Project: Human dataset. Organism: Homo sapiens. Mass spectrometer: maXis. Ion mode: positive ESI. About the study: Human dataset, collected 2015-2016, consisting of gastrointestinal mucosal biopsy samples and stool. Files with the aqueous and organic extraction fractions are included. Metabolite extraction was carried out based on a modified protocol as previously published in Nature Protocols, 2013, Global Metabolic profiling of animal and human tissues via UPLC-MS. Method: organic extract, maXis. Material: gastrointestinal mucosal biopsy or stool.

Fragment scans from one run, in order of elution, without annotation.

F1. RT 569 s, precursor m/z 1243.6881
strong (>30%): 204.075 518.462 536.473 537.477 621.996
medium (5-30%): 126.041 184.065 186.066 264.254 265.259 519.473 520.472 621.275 622.996 698.525 860.565 1022.591 1023.605

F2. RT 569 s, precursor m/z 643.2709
strong (>30%): 643.270
medium (5-30%): 623.294
weak (<5%): 141.066 184.064 223.900 227.036 264.270 279.028 321.302 337.086 375.015 376.163 392.156 458.783 523.940 574.088 579.061 624.291

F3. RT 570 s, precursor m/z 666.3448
strong (>30%): 621.289 622.011 622.292
medium (5-30%): 433.141 557.992 565.227 623.018 623.296
weak (<5%): 434.135 566.227 603.488

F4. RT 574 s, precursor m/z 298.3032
strong (>30%): 298.303
medium (5-30%): 102.088
weak (<5%): 84.068 109.102 115.963 116.103 117.111 117.953 144.132 158.152 181.153 225.111 233.897 253.071 257.238 258.262 276.341 282.267

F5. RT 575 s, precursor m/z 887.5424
strong (>30%): 341.297 627.519
medium (5-30%): 133.097 137.131 155.007 184.073 185.132 267.260 269.222 283.012 283.991 287.227 342.298 343.253 395.306 625.493 628.520 629.530

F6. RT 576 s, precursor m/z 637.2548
strong (>30%): 336.998 525.139 581.197 582.201
medium (5-30%): 147.104 239.026 295.086 393.055 394.058 469.079 526.141 637.256
weak (<5%): 148.108 161.123 338.002 527.147 583.205

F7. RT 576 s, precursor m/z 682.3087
strong (>30%): 393.055 525.134 526.137 581.198 582.199 637.253 638.257
medium (5-30%): 171.084 189.147 337.002 379.128 394.065 469.077 525.178 533.212 583.199 639.263 682.303

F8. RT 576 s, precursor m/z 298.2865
strong (>30%): 298.286
medium (5-30%): 88.068 102.083 103.086 116.100 126.957 130.096 139.142 144.124 155.897 158.144 173.856 190.856 203.869 214.203 215.882 219.203 280.279

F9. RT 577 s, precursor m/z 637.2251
strong (>30%): 336.981 393.036 525.113 581.169 582.171 637.224
medium (5-30%): 147.098 239.016 394.040 469.058 526.116 583.174
weak (<5%): 337.984

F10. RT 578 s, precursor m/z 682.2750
strong (>30%): 581.169 582.169 583.174 637.223 638.227
medium (5-30%): 295.069 336.979 337.983 393.035 394.038 395.039 469.056 525.113 526.116 527.119 584.183 639.227 640.234

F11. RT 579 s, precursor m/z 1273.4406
strong (>30%): 581.170 637.224 638.227
medium (5-30%): 582.174 639.230
weak (<5%): 393.035 525.113

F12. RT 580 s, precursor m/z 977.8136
strong (>30%): 659.203 660.206
medium (5-30%): 581.168 637.224 638.228 661.208
weak (<5%): 582.172 659.320

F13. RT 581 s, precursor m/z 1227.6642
strong (>30%): 204.071 264.249 520.469 521.472
medium (5-30%): 126.046 138.043 184.060 186.062 205.073 265.252 366.112 502.461 503.465 538.482 682.512 844.551 1006.593 1007.593

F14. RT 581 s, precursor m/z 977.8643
strong (>30%): 659.239 660.244
medium (5-30%): 138.045 185.066 263.215 281.933 338.249 339.224 340.237 390.908 396.896 528.168 567.088 581.195 603.478 624.107 637.250 661.235

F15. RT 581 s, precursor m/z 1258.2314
strong (>30%): 621.983
medium (5-30%): 104.096 144.055 146.974 147.106 147.970 184.059 184.085 204.070 516.990 526.082 603.487 604.507 622.985 623.977 655.685 786.565 808.525

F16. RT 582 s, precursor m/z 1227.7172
strong (>30%): 204.080 264.260 520.491
medium (5-30%): 126.052 168.060 186.070 205.081 252.263 265.262 282.271 366.125 502.482 503.485 521.494 522.500 538.501 844.585 1006.635

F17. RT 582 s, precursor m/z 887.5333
strong (>30%): 283.010 341.293 627.513 628.520
medium (5-30%): 109.095 155.010 185.128 191.172 267.259 269.219 283.992 343.305 502.337 507.341 603.516 604.514 627.660 629.520

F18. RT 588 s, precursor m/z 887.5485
strong (>30%): 341.300 627.523
medium (5-30%): 147.114 161.128 184.071 203.176 241.191 261.028 269.221 283.015 283.998 342.306 395.305 575.266 603.526 628.530 629.529 885.537

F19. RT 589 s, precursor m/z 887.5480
strong (>30%): 283.016 341.299 627.525 628.527
medium (5-30%): 131.082 133.100 155.008 161.126 184.071 189.160 203.176 287.230 342.301 343.250 603.525 604.533 629.525 631.541

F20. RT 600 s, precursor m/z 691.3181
strong (>30%): 691.316
medium (5-30%): 98.985 107.049 109.101 118.089 125.100 184.072 186.069 204.088 236.065 240.034 286.140 332.941 371.225 371.738 417.090 672.963 681.057

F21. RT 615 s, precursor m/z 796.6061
strong (>30%): 184.072
medium (5-30%): 185.077 655.565 656.556 796.613
weak (<5%): 146.979 611.452 625.515 735.474 786.588 794.583

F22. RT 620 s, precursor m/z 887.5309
strong (>30%): 269.218 283.009 341.293 342.293 627.513 628.512
medium (5-30%): 95.080 119.078 203.172 267.253 284.001 361.255 395.300 603.513 604.518 605.522 629.522 885.515

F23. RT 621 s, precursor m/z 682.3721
strong (>30%): 353.174 637.316 638.314
medium (5-30%): 165.026 177.083 184.067 184.086 223.099 229.088 241.050 297.111 359.197 464.374 525.191 581.256 582.259 583.254 639.325

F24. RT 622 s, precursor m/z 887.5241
strong (>30%): 283.007 341.291 627.509 628.511
medium (5-30%): 109.094 161.129 184.067 203.175 204.175 267.259 269.215 284.007 342.291 343.297 361.265 604.507 629.515 885.504

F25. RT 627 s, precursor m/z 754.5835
strong (>30%): 184.076 363.295
medium (5-30%): 109.106 119.087 163.151 266.289 294.320 307.306 361.280 364.298 389.311 392.298 551.526 573.492 611.548 614.549 695.479 697.478

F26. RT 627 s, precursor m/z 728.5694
strong (>30%): 184.075 337.280 339.292 589.559
medium (5-30%): 155.010 243.026 244.056 307.303 315.141 338.282 340.296 353.188 371.199 390.280 392.303 417.166 587.550 623.335

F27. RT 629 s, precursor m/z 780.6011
strong (>30%): 184.077 389.312
medium (5-30%): 107.087 109.102 133.104 146.985 191.182 307.303 387.291 390.313 391.320 392.301 577.532 592.546 599.511 639.586 640.585 723.503

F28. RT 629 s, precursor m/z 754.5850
strong (>30%): 184.076 363.296
medium (5-30%): 117.073 121.105 184.116 201.170 294.321 295.325 307.305 308.309 332.297 361.283 363.342 364.298 391.324 392.296 393.308 615.570

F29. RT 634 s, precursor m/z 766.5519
strong (>30%): 184.069 707.480
medium (5-30%): 120.962 121.098 138.049 146.977 164.004 185.077 279.261 339.276 578.508 605.541 607.527 627.516 705.465 708.490 709.489 766.551

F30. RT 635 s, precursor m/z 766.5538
strong (>30%): 184.071
medium (5-30%): 95.107 131.080 135.113 138.055 146.980 164.007 185.077 194.124 207.992 239.233 563.514 579.515 605.538 626.522 627.519 707.479 766.555

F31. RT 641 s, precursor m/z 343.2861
strong (>30%): 184.074 264.270 265.272
medium (5-30%): 86.072 96.079 98.984 105.067 125.000 135.122 185.075 204.929 212.898 256.262 257.272 261.907 264.125 268.142 277.274

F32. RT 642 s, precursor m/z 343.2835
strong (>30%): 124.999 184.072 264.266
medium (5-30%): 78.043 86.099 93.078 104.109 107.085 126.002 127.992 143.883 152.151 153.857 167.069 185.072 256.256 265.272 266.275

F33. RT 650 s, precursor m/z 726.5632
strong (>30%): 337.277 542.494 543.499 666.488 667.491
medium (5-30%): 146.982 184.076 185.078 186.079 294.319 307.304 339.290 502.503 520.513 544.496 668.491 669.498 726.563

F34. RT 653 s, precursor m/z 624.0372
strong (>30%): 622.034
medium (5-30%): 477.993 540.009
weak (<5%): 393.973 475.996 558.021

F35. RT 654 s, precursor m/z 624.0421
strong (>30%): 622.039
medium (5-30%): 477.996 540.013
weak (<5%): 475.999 558.025

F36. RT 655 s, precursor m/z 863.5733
strong (>30%): 184.078 603.542 604.544
medium (5-30%): 127.114 138.058 149.136 168.066 187.091 207.148 263.240 264.244 267.267 283.021 341.313 413.180 601.533 605.555 666.528

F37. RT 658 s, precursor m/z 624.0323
strong (>30%): 622.029
medium (5-30%): 477.987 540.005
weak (<5%): 393.970 455.986 475.992 558.016

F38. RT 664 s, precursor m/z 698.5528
strong (>30%): 184.073
medium (5-30%): 46.007 125.001 185.071 214.030 219.176 252.270 264.268 266.280 282.276 313.276 339.293 394.291 473.872 518.487 519.497 575.420 622.034

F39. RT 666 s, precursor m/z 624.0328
strong (>30%): 622.029
medium (5-30%): 477.988 540.006
weak (<5%): 393.970 475.992 558.015

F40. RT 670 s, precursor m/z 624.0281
strong (>30%): 622.025
medium (5-30%): 477.985 540.001
weak (<5%): 393.966 455.983 558.010 624.029

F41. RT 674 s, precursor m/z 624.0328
strong (>30%): 622.029
medium (5-30%): 477.988 540.006
weak (<5%): 393.971 475.992 558.016

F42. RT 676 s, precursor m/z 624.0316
strong (>30%): 622.029
medium (5-30%): 540.005
weak (<5%): 393.971 455.985 475.993 477.987 558.014

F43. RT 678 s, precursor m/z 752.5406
strong (>30%): 184.073
medium (5-30%): 146.981 185.073 186.075 294.326 354.277 361.271 363.289 364.288 389.301 392.291 413.200 547.471 548.466 569.451 578.534 590.565 693.440

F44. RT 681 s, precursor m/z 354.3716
strong (>30%): 184.073 354.374
medium (5-30%): 107.089 124.999 149.139 153.085 166.066 176.104 182.895 215.025 230.136 231.153 264.270 284.293 285.305 303.178 310.350 349.924

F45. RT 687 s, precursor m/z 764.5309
strong (>30%): 184.076 623.510
medium (5-30%): 146.983 185.078 203.181 337.276 577.528 624.516 709.520
weak (<5%): 135.122 149.135 338.280 361.280 563.538 621.499 625.519 761.592

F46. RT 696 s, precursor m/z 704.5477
strong (>30%): 184.071 313.268
medium (5-30%): 185.070 282.276 294.308 307.296 308.296 314.270 339.284 341.297 392.285 393.287 564.537 565.545
weak (<5%): 109.100 186.073 522.512 566.545

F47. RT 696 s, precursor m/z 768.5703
strong (>30%): 184.070
medium (5-30%): 146.978 709.499 710.501 768.573
weak (<5%): 185.074 335.256 385.269 563.528 564.530 585.508 631.548 711.497

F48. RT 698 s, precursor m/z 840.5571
strong (>30%): 184.070
medium (5-30%): 95.084 185.075 203.172 578.514 653.535 654.539 655.555 656.554
weak (<5%): 268.260 305.975 389.300 526.296 577.504 579.508 637.891 652.526 838.621

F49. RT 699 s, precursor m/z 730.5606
strong (>30%): 339.283
medium (5-30%): 135.113 184.070 294.310 307.292 308.292 340.286 367.313 392.285 589.542
weak (<5%): 121.099 137.131 149.128 155.009 247.239 265.248 341.288 393.286

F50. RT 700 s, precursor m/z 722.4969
strong (>30%): 184.070
medium (5-30%): 124.997 159.113 185.075 279.264 359.252 360.254 361.264 364.254 720.570
weak (<5%): 95.084 109.097 119.084 121.100 145.099 186.072 266.278 583.492

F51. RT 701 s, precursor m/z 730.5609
strong (>30%): 339.283
medium (5-30%): 184.069 294.310 307.295 340.287 367.314 392.285 589.542
weak (<5%): 109.098 121.099 135.114 149.130 247.238 265.249 308.293 341.292 393.289 590.546

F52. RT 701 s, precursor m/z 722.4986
strong (>30%): 184.070 359.251
medium (5-30%): 185.072 266.280 360.257 361.259 364.254 583.502
weak (<5%): 95.085 105.069 119.082 121.100 129.053 133.101 155.007 279.264 328.257 720.580

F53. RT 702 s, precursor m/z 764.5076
strong (>30%): 184.070 623.492 624.496
medium (5-30%): 119.083 131.083 146.980 185.073 186.073 239.233 313.269 354.273 577.508 625.502
weak (<5%): 95.083 105.066 201.159 339.280 385.271

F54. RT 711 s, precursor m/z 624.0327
strong (>30%): 622.029
medium (5-30%): 477.988 540.005
weak (<5%): 393.970 455.987 475.992 558.016

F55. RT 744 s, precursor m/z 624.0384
strong (>30%): 622.034
medium (5-30%): 477.993 540.009
weak (<5%): 393.973 475.996 558.020

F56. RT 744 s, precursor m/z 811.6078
strong (>30%): 184.074
medium (5-30%): 146.982 185.078 627.538 751.525 808.584 809.592 811.603
weak (<5%): 208.000 605.555 752.531

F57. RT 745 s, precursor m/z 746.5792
strong (>30%): 184.075 361.276
medium (5-30%): 185.077 359.260 390.281 605.555 609.529 746.583
weak (<5%): 119.087 125.001 129.054 129.070 135.118 175.150 305.284 362.279 602.525 603.538

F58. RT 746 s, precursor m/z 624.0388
strong (>30%): 622.034
medium (5-30%): 540.010
weak (<5%): 393.973 455.990 475.997 477.993 558.020 624.036

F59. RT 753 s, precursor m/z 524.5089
strong (>30%): 250.257
medium (5-30%): 238.256 251.259 264.273 268.268
weak (<5%): 252.273 269.270

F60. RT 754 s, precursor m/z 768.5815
strong (>30%): 184.078 627.550
medium (5-30%): 185.084 341.313 628.552
weak (<5%): 119.087 125.002 203.184 330.286 342.318 629.557
